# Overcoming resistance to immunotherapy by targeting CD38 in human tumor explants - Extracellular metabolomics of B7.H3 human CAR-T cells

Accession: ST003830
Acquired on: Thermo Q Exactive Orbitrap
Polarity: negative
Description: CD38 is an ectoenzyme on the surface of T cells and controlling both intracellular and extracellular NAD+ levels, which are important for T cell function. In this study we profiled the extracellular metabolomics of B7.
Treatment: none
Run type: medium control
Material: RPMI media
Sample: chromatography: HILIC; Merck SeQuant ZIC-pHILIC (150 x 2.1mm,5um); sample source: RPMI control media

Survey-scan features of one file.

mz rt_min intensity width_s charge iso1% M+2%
654.788 17.79 6.3e6 22 1 12 -
754.085 17.79 6.1e6 21 - - -
696.773 17.79 3.8e6 22 - - -
970.684 17.79 3.4e6 23 - - -
229.935 17.81 7.0e6 33 - - -
246.942 17.83 4.2e6 32 - - -
94.980 17.94 1.1e7 9 - - -
620.784 17.96 4.8e6 8 1 17 -
693.763 17.96 4.2e6 8 - - -
726.749 17.96 3.8e6 9 1 19 -
640.780 17.96 3.2e6 9 1 28 -
673.768 17.98 4.6e6 8 1 16 -
567.801 17.98 3.8e6 8 1 13 -
746.745 17.98 2.9e6 9 1 20 -
408.854 18.00 1.5e7 9 1 12 -
355.872 18.00 1.2e7 9 1 8 -
375.868 18.00 1.1e7 9 1 10 -
628.771 18.00 9.8e6 9 1 10 8
840.703 18.00 5.3e6 8 1 13 10
734.736 18.00 4.5e6 8 1 10 8
946.666 18.00 3.2e6 8 - - -
456.833 18.02 1.9e7 10 1 5 6
522.805 18.02 1.1e7 10 1 6 10
562.798 18.02 8.0e6 9 1 7 9
416.841 18.05 3.8e7 10 1 6 5
350.870 18.05 3.8e7 13 1 3 6
94.980 18.05 1.1e7 9 - - -
284.898 18.05 5.2e6 13 - - -
363.859 18.05 5.0e6 9 1 13 -
644.745 18.05 4.3e6 9 1 13 13
383.855 18.05 3.8e6 7 1 18 -
244.905 18.07 5.5e7 14 1 2 7
310.877 18.07 4.4e7 11 1 3 6
538.779 18.07 6.2e6 9 1 8 15
139.975 18.07 5.8e6 6 - - -
424.828 18.07 3.8e6 8 1 26 -
578.772 18.07 3.7e6 10 1 7 14
204.913 18.11 4.1e7 15 1 2 8
432.815 18.11 1.8e7 10 1 8 12
472.807 18.11 8.1e6 10 1 7 14
95.985 18.11 5.1e6 7 - - -
178.934 18.13 3.6e7 15 1 1 8
326.851 18.13 2.3e7 12 1 4 13
366.844 18.13 1.8e7 12 1 4 14
488.781 18.13 4.8e6 10 - - -
554.754 18.13 3.6e6 12 - - -
260.879 18.15 2.5e7 15 1 2 13
138.941 18.15 1.3e7 20 1 2 8
182.931 18.15 1.2e7 18 1 3 8
448.789 18.15 8.5e6 12 1 7 19
382.817 18.17 8.2e6 14 1 4 20
200.941 18.17 4.8e6 20 1 4 8
139.975 18.19 1.0e7 20 - - -
464.763 18.19 3.1e6 15 1 7 29
220.887 18.21 2.9e7 17 1 3 15
342.825 18.21 9.1e6 15 1 4 21
194.907 18.21 4.1e6 16 - - -
398.791 18.21 2.9e6 15 1 4 28
116.959 18.23 2.1e7 24 1 1 8
276.853 18.23 8.0e6 15 1 2 19
94.980 18.25 1.2e7 13 - - -
198.905 18.27 3.6e6 19 - - -
160.949 18.29 8.1e6 26 - - -
236.861 18.29 7.4e6 16 1 2 22
95.985 18.29 6.6e6 17 - - -
94.980 18.30 1.3e7 7 - - -
100.986 18.40 8.0e6 6 - - -
94.980 18.48 1.3e7 11 - - -
94.980 19.00 1.7e7 20 - - -
94.980 19.32 1.5e7 16 - - -
94.980 19.48 1.5e7 10 - - -
172.958 19.72 6.7e6 54 - - -
94.980 19.74 1.5e7 8 - - -
94.980 19.96 1.5e7 14 - - -
